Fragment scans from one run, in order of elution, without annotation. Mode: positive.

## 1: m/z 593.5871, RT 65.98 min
m/z 183.2078   177; 211.2554   180; 225.1626   181; 281.2429   405; 297.2686   283; 319.3331   278; 327.3317   191; 337.2713   290; 575.6243   191; 593.5939   999.

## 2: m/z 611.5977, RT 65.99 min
m/z 189.1722   194; 281.0206   479; 355.1172   776; 356.0797   999; 451.4819   251; 482.3813   357; 506.7293   310; 518.9636   337; 551.4944   429; 593.7043   669.

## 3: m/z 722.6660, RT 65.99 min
m/z 133.0859   40; 184.0729   999; 185.0764   241; 186.0774   110; 310.3099   46; 320.3312   28; 328.3213   26; 338.3407   57; 356.3511   34; 704.6943   46.

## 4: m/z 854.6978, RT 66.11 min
m/z 183.9737   999; 598.4691   27; 691.5122   23; 713.7562   84; 795.7169   259; 796.6493   28; 810.7288   40; 811.6377   168; 836.8032   45; 837.7354   61.

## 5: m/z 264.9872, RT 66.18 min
m/z 221.9926   31; 222.9764   999; 223.9780   578; 224.9787   129; 241.9875   14; 247.9716   13; 264.9871   605.

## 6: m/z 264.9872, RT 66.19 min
m/z 123.1158   126; 135.1415   69; 151.1887   78; 195.1868   79; 205.2115   98; 207.2651   58; 219.1916   97; 229.1368   104; 246.1442   68; 247.2425   999.

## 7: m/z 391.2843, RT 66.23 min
m/z 113.1397   243; 148.9808   721; 166.9789   179; 261.0463   250; 279.1044   999; 294.2308   22; 331.1632   31; 348.8902   20; 373.2668   67; 374.3600   30.

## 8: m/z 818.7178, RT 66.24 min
m/z 184.0729   994; 185.9734   339; 567.3920   429; 623.5331   347; 672.7615   373; 694.6312   363; 705.8975   423; 759.6971   999; 800.8910   325; 802.6595   340.

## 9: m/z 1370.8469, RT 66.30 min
m/z 803.7820   193; 839.8113   280; 909.9735   218; 1119.5143   195; 1311.9307   594; 1336.1726   201; 1349.4148   202; 1353.5634   999; 1354.2178   331; 1363.1002   289.

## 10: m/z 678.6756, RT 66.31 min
m/z 184.0011   29; 309.3389   36; 618.7175   44; 619.5346   58; 620.6696   49; 623.4345   32; 643.9668   42; 660.7484   999; 661.5786   634; 662.4841   214.

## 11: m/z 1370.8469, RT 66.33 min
m/z 736.5250   266; 809.6688   458; 1132.8768   225; 1258.4675   236; 1286.3276   228; 1295.3809   225; 1311.0604   362; 1334.8046   266; 1352.4283   560; 1353.2469   999.

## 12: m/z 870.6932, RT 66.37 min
m/z 184.0368   999; 464.3918   62; 490.5136   70; 492.5028   136; 589.5916   42; 810.6146   55; 811.6495   90; 842.0945   96; 852.1285   89; 852.9210   94.

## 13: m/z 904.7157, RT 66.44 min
m/z 184.0004   999; 464.3730   263; 520.5175   329; 721.7211   375; 763.6766   220; 844.7089   218; 845.6963   570; 846.9264   194; 861.8529   170; 887.1172   527.

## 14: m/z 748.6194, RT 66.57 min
m/z 183.9747   999; 185.1014   82; 364.2329   30; 365.2315   26; 510.0402   31; 607.5736   43; 651.6738   30; 689.6545   32; 706.5502   88; 731.2858   88.

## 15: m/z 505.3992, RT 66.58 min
m/z 227.2538   360; 281.3070   121; 407.4934   161; 445.1422   189; 445.9032   126; 469.5644   144; 487.4571   999; 488.4090   281; 496.1518   208; 497.0490   115.

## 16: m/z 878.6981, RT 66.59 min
m/z 183.9822   999; 592.5071   40; 604.6142   147; 695.5294   100; 737.7517   91; 755.3567   45; 818.6464   237; 819.6583   644; 820.5349   40; 835.7332   183.

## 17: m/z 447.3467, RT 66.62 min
m/z 99.0596   107; 141.0548   548; 149.0135   73; 288.0071   24; 289.1064   999; 307.1496   291; 386.7929   19; 389.2866   22; 429.4101   47; 430.2646   19.

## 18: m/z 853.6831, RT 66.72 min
m/z 184.1026   398; 185.0467   66; 597.5565   58; 712.8281   175; 794.7823   999; 795.7211   58; 810.7300   496; 835.2117   59; 835.9866   74; 844.4139   68.

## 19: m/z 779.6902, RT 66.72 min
m/z 99.9603   25; 146.9816   95; 184.0729   999; 185.0766   359; 186.0775   245; 209.9539   22; 246.1308   21; 255.7437   23; 408.4877   23; 655.6172   281.

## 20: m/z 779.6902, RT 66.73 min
m/z 522.9727   99; 541.4851   101; 593.8258   99; 655.6375   999; 721.7837   187; 746.5190   173; 761.1725   85; 761.8313   120; 762.8479   88; 769.1271   84.

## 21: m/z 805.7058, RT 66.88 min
m/z 104.1076   18; 124.9998   19; 146.9819   59; 184.0729   999; 185.0765   319; 186.0772   299; 187.0809   70; 188.0839   18; 623.5000   41; 763.5389   20.

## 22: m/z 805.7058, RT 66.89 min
m/z 183.9848   403; 621.6330   299; 682.8250   304; 708.5593   215; 729.3837   213; 747.5924   999; 748.5883   372; 763.6920   687; 788.6895   976; 789.4573   481.

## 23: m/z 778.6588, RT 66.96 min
m/z 104.1071   11; 124.9999   23; 146.9817   27; 184.0731   999; 185.0768   231; 186.0775   93; 654.6143   101.

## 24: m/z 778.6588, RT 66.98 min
m/z 183.9998   537; 185.0423   178; 186.0333   103; 392.2787   101; 632.7325   53; 654.6719   999; 719.3562   53; 735.6306   50; 743.6356   216; 760.8243   107.

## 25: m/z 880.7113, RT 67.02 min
m/z 184.0521   359; 283.1819   68; 697.7450   101; 739.4501   59; 820.6049   108; 821.6277   999; 822.6052   113; 837.6771   126; 862.3954   91; 863.1039   134.

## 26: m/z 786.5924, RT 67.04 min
m/z 264.2830   287; 265.1451   160; 502.8687   701; 503.6889   999; 504.6562   946; 533.7338   243; 726.8873   169; 727.6367   544; 768.7419   352; 777.7131   147.

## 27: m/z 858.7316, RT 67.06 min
m/z 183.9673   999; 575.2943   589; 576.5175   492; 585.7141   140; 601.7533   213; 602.5804   266; 603.7065   229; 799.1766   207; 839.9667   340; 840.8977   413.

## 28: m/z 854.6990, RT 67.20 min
m/z 184.0288   999; 185.1049   126; 599.5836   108; 770.6132   61; 795.4976   61; 796.6848   191; 797.5187   66; 837.1674   113; 838.0415   120; 838.8134   70.

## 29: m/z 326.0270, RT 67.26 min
m/z 222.9933   24; 223.9779   66; 224.9785   332; 248.9732   18; 266.0055   427; 266.9890   999; 284.0162   17; 284.9995   20.

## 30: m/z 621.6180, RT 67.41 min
m/z 155.1485   428; 211.1505   428; 225.2109   533; 239.1805   521; 253.1772   392; 281.2238   530; 297.2599   532; 309.2556   800; 347.3635   723; 365.3894   999.

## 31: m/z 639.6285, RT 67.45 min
m/z 299.3664   401; 311.3203   241; 356.1153   242; 578.5501   320; 581.4269   436; 583.4602   460; 616.4498   253; 621.7355   999; 622.5822   287; 623.7400   234.

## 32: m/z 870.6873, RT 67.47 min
m/z 184.0139   999; 461.4285   108; 462.3134   265; 464.4508   52; 542.4823   60; 544.4147   115; 558.4940   113; 811.5481   147; 851.9491   98; 853.0475   143.

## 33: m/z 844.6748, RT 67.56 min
m/z 184.1773   859; 587.9027   447; 588.7238   334; 593.4249   986; 602.7784   369; 633.2377   487; 647.6761   347; 785.8251   420; 826.4037   999; 827.1593   466.

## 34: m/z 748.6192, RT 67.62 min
m/z 184.0059   999; 185.1227   133; 458.0837   119; 464.2099   156; 519.4075   115; 573.7557   180; 593.6167   132; 601.4044   131; 729.8713   265; 731.1364   196.

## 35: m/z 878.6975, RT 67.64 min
m/z 184.0082   638; 283.2557   104; 604.6636   38; 694.8910   34; 695.6787   139; 737.8126   40; 818.7172   159; 819.7209   999; 835.7942   33; 860.7789   56.

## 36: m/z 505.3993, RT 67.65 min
m/z 283.1162   211; 416.0236   159; 417.1902   111; 445.1233   197; 446.5453   133; 447.3876   152; 469.5080   122; 487.4077   999; 488.3445   219; 496.1774   126.

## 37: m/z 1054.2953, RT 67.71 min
m/z 355.1343   227; 595.4045   175; 773.8979   268; 798.6504   197; 877.0939   232; 1010.8479   325; 1019.8185   176; 1024.2168   172; 1037.4707   999; 1038.4346   289.

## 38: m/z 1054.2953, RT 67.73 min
m/z 280.9612   448; 341.0053   202; 355.0405   999; 390.0566   133; 415.1123   136; 429.0449   550; 503.1891   448; 992.1937   118; 1036.1049   364; 1037.2135   404.

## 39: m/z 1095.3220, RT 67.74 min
m/z 389.1195   328; 426.0570   350; 646.7278   370; 647.6346   320; 814.2274   337; 895.9043   377; 973.7467   336; 1007.7963   357; 1077.9431   999; 1078.8455   346.

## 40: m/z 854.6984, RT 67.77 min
m/z 183.9824   999; 509.5732   13; 592.5524   20; 671.8347   26; 794.6896   20; 795.6587   128; 811.7189   23; 835.8706   16; 836.9347   58; 837.8018   31.

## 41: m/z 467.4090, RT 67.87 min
m/z 109.0708   253; 123.1523   160; 137.0742   219; 151.1399   113; 155.0398   829; 165.2146   72; 183.1454   548; 211.2160   564; 221.2175   126; 239.1558   999.

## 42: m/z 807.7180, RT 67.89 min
m/z 95.0857   121; 109.1012   49; 120.9662   88; 124.9997   55; 135.0802   67; 146.9817   485; 184.0729   999; 603.5349   90; 625.4535   62; 625.5181   47.

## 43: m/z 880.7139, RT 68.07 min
m/z 184.0065   944; 185.1276   78; 592.5471   78; 739.7008   328; 796.8878   68; 820.7483   195; 821.7208   999; 837.7129   757; 862.7686   233; 863.8529   70.

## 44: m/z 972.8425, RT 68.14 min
m/z 313.2354   222; 401.2321   123; 537.4965   427; 555.4834   264; 912.6820   303; 937.9948   224; 954.3136   196; 955.0210   400; 955.7511   236; 972.8547   999.

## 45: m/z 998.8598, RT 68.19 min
m/z 313.3477   118; 427.3932   178; 537.6007   999; 555.5628   483; 563.5557   151; 581.5771   99; 739.4945   103; 963.9755   103; 980.3815   145; 981.1672   92.

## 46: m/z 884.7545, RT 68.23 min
m/z 183.9576   536; 602.5403   334; 627.9199   370; 628.9131   321; 630.4193   279; 824.8572   732; 825.9087   677; 827.1587   279; 865.9836   978; 867.0619   999.

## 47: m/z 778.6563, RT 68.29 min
m/z 183.9411   81; 522.4575   78; 653.6847   63; 654.7758   999; 681.6298   51; 732.8051   59; 742.8531   80; 757.8734   67; 760.6793   261; 761.7585   100.

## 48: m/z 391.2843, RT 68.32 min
m/z 148.9543   744; 166.9994   163; 250.9959   28; 261.0533   247; 277.2589   15; 279.0612   999; 280.1063   17; 331.1386   32; 373.2447   82; 374.2162   17.

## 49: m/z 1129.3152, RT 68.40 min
m/z 646.3000   384; 662.5609   306; 668.2800   304; 748.9075   306; 877.6183   572; 878.6849   559; 944.7408   366; 1069.7595   369; 1112.5527   999; 1113.5447   328.

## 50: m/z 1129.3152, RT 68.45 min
m/z 910.8225   531; 911.9199   444; 1052.1519   427; 1068.9025   446; 1069.6675   772; 1072.9298   771; 1086.1418   610; 1111.1169   999; 1111.9818   440; 1127.3903   463.

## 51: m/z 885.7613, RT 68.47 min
m/z 601.6007   211; 602.6958   328; 604.7223   385; 629.6530   526; 630.8044   209; 633.6904   179; 700.5800   177; 802.5179   168; 868.2651   536; 869.1155   999.

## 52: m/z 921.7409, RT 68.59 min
m/z 574.6829   156; 575.5647   186; 576.5541   408; 577.6743   337; 601.5881   209; 603.5889   288; 623.7833   172; 863.8190   129; 904.8967   308; 905.8312   999.

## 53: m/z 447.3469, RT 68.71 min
m/z 85.1120   81; 99.1193   124; 141.0621   680; 148.9491   53; 166.9257   16; 289.0862   999; 307.1698   312; 387.2486   29; 429.2057   25; 431.1715   17.

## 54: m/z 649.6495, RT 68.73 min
m/z 155.1805   233; 183.2136   426; 211.2563   242; 225.2765   366; 239.3022   446; 267.2700   261; 297.2916   418; 337.3238   562; 393.3892   999; 631.7067   605.

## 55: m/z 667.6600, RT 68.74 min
m/z 283.2951   596; 311.3219   999; 327.1891   243; 339.1755   265; 476.3847   267; 610.2441   542; 633.5261   224; 638.2223   208; 650.3135   988; 652.4300   216.

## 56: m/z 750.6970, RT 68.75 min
m/z 95.0858   13; 124.9997   22; 133.1007   11; 184.0729   999; 185.0766   232; 186.0772   117; 387.2900   41; 398.9960   24; 399.9966   21; 400.9956   65.

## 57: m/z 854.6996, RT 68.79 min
m/z 183.9610   999; 288.2776   65; 572.3597   93; 597.5773   209; 598.4828   175; 671.6090   89; 744.8676   87; 795.5421   243; 797.1049   103; 836.7820   372.

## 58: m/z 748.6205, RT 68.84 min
m/z 184.0364   999; 184.9754   99; 186.0440   17; 364.3907   16; 385.3010   12; 688.4297   14; 705.5869   15; 729.8192   27; 730.7385   48; 731.6824   14.

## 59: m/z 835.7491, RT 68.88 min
m/z 497.6784   363; 509.4154   344; 562.8608   324; 579.5050   399; 664.7238   326; 775.7714   453; 776.7042   999; 786.5764   362; 800.3256   513; 818.2861   805.

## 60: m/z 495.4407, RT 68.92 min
m/z 109.1026   183; 123.0762   126; 125.1131   78; 137.1641   85; 183.2036   529; 211.2323   566; 239.2320   559; 285.3338   68; 439.2326   999; 440.3287   201.

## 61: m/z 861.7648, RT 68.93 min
m/z 93.0715   44; 95.0858   73; 184.0729   999; 185.0763   122; 410.8270   40; 499.2879   43; 564.9021   47; 605.5025   81; 633.5541   72; 752.8493   47.

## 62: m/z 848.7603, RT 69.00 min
m/z 547.6219   163; 548.5287   687; 549.5243   742; 575.5386   277; 576.5675   840; 577.5515   999; 578.5475   142; 579.6749   107; 603.6445   157; 831.8448   713.

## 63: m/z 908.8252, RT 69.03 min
m/z 283.2400   734; 284.2949   220; 311.2265   520; 312.3882   323; 563.5970   999; 848.9236   360; 849.8173   789; 890.4353   258; 891.4232   537; 892.1086   238.

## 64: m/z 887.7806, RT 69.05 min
m/z 124.9994   24; 184.0729   999; 185.0764   135; 186.0770   30; 248.7750   18; 306.7633   18; 471.0730   22; 549.4505   20; 632.5287   20; 634.5387   30.

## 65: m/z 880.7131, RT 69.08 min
m/z 550.4106   461; 575.2112   391; 596.5380   579; 599.6207   383; 642.4139   242; 652.5807   281; 675.6121   259; 821.8975   371; 862.8862   999; 863.6758   287.

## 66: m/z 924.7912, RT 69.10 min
m/z 492.4839   88; 576.6445   157; 577.6151   141; 602.5845   217; 603.6201   223; 624.6602   129; 625.5798   114; 626.6146   83; 906.9375   124; 907.8578   999.

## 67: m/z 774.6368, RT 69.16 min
m/z 184.0019   999; 184.9934   18; 374.3256   16; 489.3550   22; 490.5602   28; 591.6969   16; 649.6234   21; 701.4550   29; 728.8005   29; 732.4990   16.

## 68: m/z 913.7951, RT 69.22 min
m/z 95.0859   27; 184.0731   999; 185.0766   73; 376.7868   23; 491.4678   24; 563.5216   29; 616.8351   26; 621.4644   26; 658.1639   22; 913.7899   489.

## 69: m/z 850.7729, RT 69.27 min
m/z 551.5227   453; 569.5068   788; 571.5427   884; 576.5979   250; 577.6687   518; 595.5895   560; 597.5911   999; 623.5720   534; 791.6730   948; 833.8444   636.

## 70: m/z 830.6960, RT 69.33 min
m/z 183.9847   302; 499.5905   165; 500.4460   189; 518.4970   136; 573.4858   361; 574.5338   999; 576.6346   104; 601.7938   166; 602.6440   455; 812.8234   579.

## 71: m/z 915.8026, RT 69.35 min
m/z 95.0861   22; 109.1017   19; 184.0729   999; 185.0765   113; 400.9984   23; 611.4998   32; 633.4838   27; 659.4043   19; 838.5063   21; 856.6680   23.

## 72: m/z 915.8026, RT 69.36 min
m/z 611.6230   606; 633.6670   729; 634.6346   280; 647.5932   798; 659.6722   560; 661.6981   358; 733.7144   299; 855.7682   647; 856.8467   331; 897.8574   999.

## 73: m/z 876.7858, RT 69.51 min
m/z 571.6356   215; 575.6025   294; 577.6504   200; 595.5297   893; 597.6619   958; 599.6437   776; 621.6074   980; 623.5974   447; 817.8035   999; 859.9093   748.

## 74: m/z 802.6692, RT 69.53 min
m/z 184.0039   999; 538.7203   74; 545.5291   31; 549.4797   52; 559.5593   60; 650.5914   26; 743.4442   32; 768.5596   28; 784.4133   89; 785.2903   59.

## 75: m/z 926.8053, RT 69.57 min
m/z 599.6124   181; 602.6089   82; 603.6514   100; 626.6006   112; 627.6339   150; 629.6636   95; 645.6414   146; 671.5945   153; 908.8538   102; 909.8882   999.

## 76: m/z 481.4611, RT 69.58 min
m/z 99.1195   383; 127.1436   402; 155.1359   667; 169.1870   425; 207.2507   417; 225.2122   373; 263.2185   703; 281.3232   999; 309.3693   308; 463.3417   317.

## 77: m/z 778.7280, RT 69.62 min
m/z 184.0730   999; 185.0767   245; 186.0772   102; 210.7832   21; 239.0849   22; 298.8027   21; 366.6810   21; 654.6083   43; 673.5112   23; 681.4518   21.

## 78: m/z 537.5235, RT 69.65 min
m/z 123.0504   211; 137.0453   301; 151.0386   290; 177.0369   165; 225.2268   958; 239.1874   999; 297.3701   164; 390.1177   184; 454.9441   160; 519.3323   253.

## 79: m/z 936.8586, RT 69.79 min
m/z 283.2817   64; 311.3363   138; 589.5505   119; 591.6379   192; 637.6888   58; 877.7814   94; 917.9862   71; 918.9792   91; 919.9514   51; 936.8606   999.

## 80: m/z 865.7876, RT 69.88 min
m/z 527.4347   298; 555.4526   318; 575.7157   346; 609.4838   999; 610.5357   497; 623.4877   417; 649.6806   305; 671.7007   373; 743.1420   359; 847.8589   381.

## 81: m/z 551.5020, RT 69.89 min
m/z 123.1306   125; 137.1242   144; 211.0978   196; 212.1999   108; 238.2600   126; 239.1892   999; 265.2759   98; 266.3076   223; 267.3033   120; 495.2514   176.

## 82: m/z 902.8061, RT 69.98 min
m/z 577.6542   48; 601.5507   204; 602.5859   855; 603.5615   973; 604.6087   289; 605.5952   297; 631.5926   45; 867.8448   110; 884.7300   46; 885.8326   999.

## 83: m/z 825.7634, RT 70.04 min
m/z 524.6600   265; 525.5828   394; 526.6126   429; 550.6747   399; 551.6948   999; 552.5905   962; 553.5642   528; 554.5970   498; 579.6372   328; 808.9387   231.

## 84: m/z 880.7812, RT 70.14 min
m/z 597.5569   427; 598.5902   999; 599.5872   788; 600.5959   644; 601.6024   384; 623.5605   228; 624.5695   723; 625.5767   478; 626.6249   209; 627.6205   128.

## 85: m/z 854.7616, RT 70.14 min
m/z 124.9996   25; 184.0730   999; 185.0766   108; 598.4876   12; 599.4946   10.

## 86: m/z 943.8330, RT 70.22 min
m/z 625.6677   376; 647.5808   569; 659.6108   322; 661.4552   999; 662.6077   741; 673.6200   278; 687.5780   281; 883.9421   699; 925.8168   751; 926.9725   423.

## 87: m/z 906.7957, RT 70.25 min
m/z 599.5636   176; 600.5814   249; 623.5781   420; 624.5807   999; 625.5906   555; 626.5623   432; 627.6022   184; 650.6103   325; 651.5878   179; 890.8782   308.

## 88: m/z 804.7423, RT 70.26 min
m/z 184.0798   999; 185.1040   187; 395.2016   141; 491.3881   104; 498.3187   110; 529.4563   211; 700.8627   165; 717.9225   97; 744.2731   250; 786.9359   423.

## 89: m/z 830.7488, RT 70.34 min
m/z 184.0136   345; 260.1560   189; 326.2142   198; 574.2912   390; 578.4667   999; 579.4440   254; 589.9519   261; 729.8451   179; 794.9341   194; 812.9536   838.

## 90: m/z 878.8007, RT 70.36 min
m/z 566.5676   153; 573.6920   300; 595.5624   288; 596.8849   154; 597.6101   999; 599.5529   506; 623.5068   961; 625.6105   315; 651.6632   272; 819.6091   437.

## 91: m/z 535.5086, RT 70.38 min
m/z 123.1636   353; 135.0532   453; 149.0578   324; 225.2162   442; 279.2501   291; 281.2299   621; 285.2738   377; 289.2766   999; 295.3691   311; 517.3974   738.

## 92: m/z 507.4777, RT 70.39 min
m/z 123.0994   169; 135.0893   203; 137.0717   139; 149.0782   174; 163.1281   152; 177.1610   152; 207.1881   137; 225.1377   340; 289.2487   476; 307.2782   999.

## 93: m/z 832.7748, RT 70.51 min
m/z 382.3205   329; 486.0310   316; 554.6614   591; 580.4924   635; 581.4542   632; 597.6004   999; 602.7137   367; 744.4954   682; 772.8960   793; 774.7073   750.

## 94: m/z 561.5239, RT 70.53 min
m/z 123.1629   181; 137.1160   159; 149.1532   173; 191.2011   196; 263.2727   217; 279.2817   165; 281.2966   184; 289.3203   555; 307.2800   999; 319.3248   248.

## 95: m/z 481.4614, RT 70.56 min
m/z 113.1141   274; 141.1201   297; 165.2028   271; 169.1392   452; 183.1906   376; 225.1722   999; 281.3275   680; 297.3345   334; 309.7555   394; 464.2271   285.

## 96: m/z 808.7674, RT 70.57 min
m/z 368.1742   297; 389.4420   342; 479.5389   274; 509.4859   365; 537.5723   804; 549.4196   327; 551.5174   271; 563.6687   524; 749.5853   222; 790.9292   999.

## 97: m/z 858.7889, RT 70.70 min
m/z 104.1071   10; 124.9999   30; 184.0731   999; 185.0766   133; 186.0776   51.

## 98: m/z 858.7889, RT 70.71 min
m/z 224.9807   84; 333.2231   59; 433.4274   122; 529.3855   67; 603.6663   999; 630.6866   206; 672.3516   56; 694.2075   62; 841.9617   224; 846.4968   131.

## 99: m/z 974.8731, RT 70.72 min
m/z 555.4534   386; 577.7784   999; 579.7413   462; 581.6273   437; 606.5287   463; 689.6859   575; 690.5985   457; 886.8129   487; 914.2947   478; 937.1534   512.

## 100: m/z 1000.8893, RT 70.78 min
m/z 575.5814   485; 577.6628   248; 579.5323   465; 603.7186   322; 638.3593   229; 671.5616   227; 729.5934   225; 942.1224   326; 982.0732   999; 983.0278   685.

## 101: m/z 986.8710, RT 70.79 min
m/z 577.6989   999; 578.6012   787; 580.6076   125; 603.6167   267; 604.6262   488; 605.6047   245; 926.4236   303; 927.1672   133; 968.1082   145; 969.6449   855.

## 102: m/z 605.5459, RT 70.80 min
m/z 247.2069   52; 248.2119   44; 265.2274   237; 266.2090   188; 267.2267   65; 321.3045   57; 322.2949   57; 340.2699   50; 530.5691   64; 605.5523   999.

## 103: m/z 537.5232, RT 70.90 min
m/z 123.0922   220; 141.0880   353; 179.1692   183; 183.1773   160; 239.2445   205; 263.3241   485; 281.1971   999; 297.2387   318; 444.1673   125; 519.6741   296.

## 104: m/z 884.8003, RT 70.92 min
m/z 527.5259   169; 529.5118   80; 545.6349   114; 555.7268   60; 573.6271   78; 601.5735   999; 603.5984   568; 629.6213   709; 630.7824   62; 867.8579   399.

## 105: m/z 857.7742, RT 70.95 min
m/z 184.0575   999; 185.0650   339; 573.5706   171; 574.7031   299; 575.5466   635; 580.0406   218; 593.6464   220; 600.5765   375; 601.5230   267; 813.7448   154.

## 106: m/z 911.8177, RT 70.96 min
m/z 555.6326   101; 573.6312   117; 601.6531   289; 627.6345   602; 628.6957   108; 629.5712   999; 631.6635   98; 655.7032   243; 893.8535   523; 894.9235   270.

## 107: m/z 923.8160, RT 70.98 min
m/z 584.7318   317; 611.5885   303; 626.6819   583; 627.7089   285; 639.5641   999; 667.5664   386; 716.5979   378; 878.0092   453; 905.9888   605; 906.8727   417.

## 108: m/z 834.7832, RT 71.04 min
m/z 355.1041   350; 474.4525   274; 549.1138   326; 551.6881   327; 563.4689   932; 577.5913   999; 578.6216   801; 651.7159   317; 816.7013   428; 817.8556   879.

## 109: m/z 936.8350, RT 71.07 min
m/z 589.7542   350; 590.6943   69; 629.6252   68; 637.6783   139; 650.7844   71; 651.6754   202; 652.5872   121; 653.6078   108; 919.8885   999; 920.8890   71.

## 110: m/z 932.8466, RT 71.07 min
m/z 605.6667   197; 623.5490   180; 625.6703   166; 627.7449   389; 631.6479   257; 632.6898   181; 649.5741   580; 651.6106   843; 677.6697   193; 915.9073   999.

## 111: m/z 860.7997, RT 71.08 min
m/z 529.5429   134; 550.4805   100; 576.5881   160; 577.5856   392; 578.5708   759; 603.6390   619; 604.6536   999; 606.6701   143; 842.8521   567; 860.8075   332.

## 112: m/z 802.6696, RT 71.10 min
m/z 183.9691   999; 489.2208   111; 525.4601   115; 550.3875   99; 574.4916   94; 671.0032   90; 718.6793   107; 767.6785   166; 781.0359   149; 790.8959   93.

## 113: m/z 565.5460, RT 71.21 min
m/z 123.1200   313; 225.2681   249; 239.2307   262; 282.2902   587; 290.3515   869; 291.3628   566; 307.2951   789; 309.3654   999; 323.2752   342; 324.3929   301.

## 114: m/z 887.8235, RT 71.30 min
m/z 529.7283   100; 530.5241   100; 547.8579   151; 603.6178   188; 605.7417   379; 631.6409   999; 677.5356   109; 851.8574   101; 869.7458   209; 870.8217   305.

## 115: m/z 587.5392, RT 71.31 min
m/z 177.1687   169; 179.2087   153; 191.2050   142; 263.2627   134; 289.2816   569; 305.3379   259; 307.2453   999; 319.2928   163; 529.5542   298; 569.6846   211.

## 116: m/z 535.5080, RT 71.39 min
m/z 113.0682   170; 127.1665   190; 169.1666   213; 183.1623   387; 225.2183   621; 237.2849   507; 247.2051   175; 263.2445   252; 281.2972   999; 307.2535   544.

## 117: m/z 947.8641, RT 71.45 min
m/z 577.6479   999; 603.6747   565; 605.8154   716; 615.4000   994; 644.7175   560; 667.6189   562; 870.0847   558; 888.1528   521; 929.8376   677; 930.6317   656.

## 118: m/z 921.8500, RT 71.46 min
m/z 515.6002   417; 583.6376   664; 584.6624   269; 589.5796   296; 591.5450   366; 592.8160   268; 621.5204   422; 653.7277   258; 666.8791   281; 903.8899   999.

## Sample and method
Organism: Homo sapiens
Instrument: LTQ Orbitrap Velos
Preparation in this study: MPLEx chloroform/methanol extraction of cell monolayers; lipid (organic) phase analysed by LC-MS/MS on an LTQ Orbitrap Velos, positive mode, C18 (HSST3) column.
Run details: treatment: pandemic H1N1 influenza virus (Cal04); method: lipidomics LC-MS/MS, positive mode, C18 column, LTQ Orbitrap Velos; time: 48 h; strain: Calu-3; material: cultured lung cells, lipid extract; extract: MPLEx chloroform/methanol, organic phase (lipids)
Project: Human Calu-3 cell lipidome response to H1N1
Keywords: omics, lipidomics, H7N9
Repository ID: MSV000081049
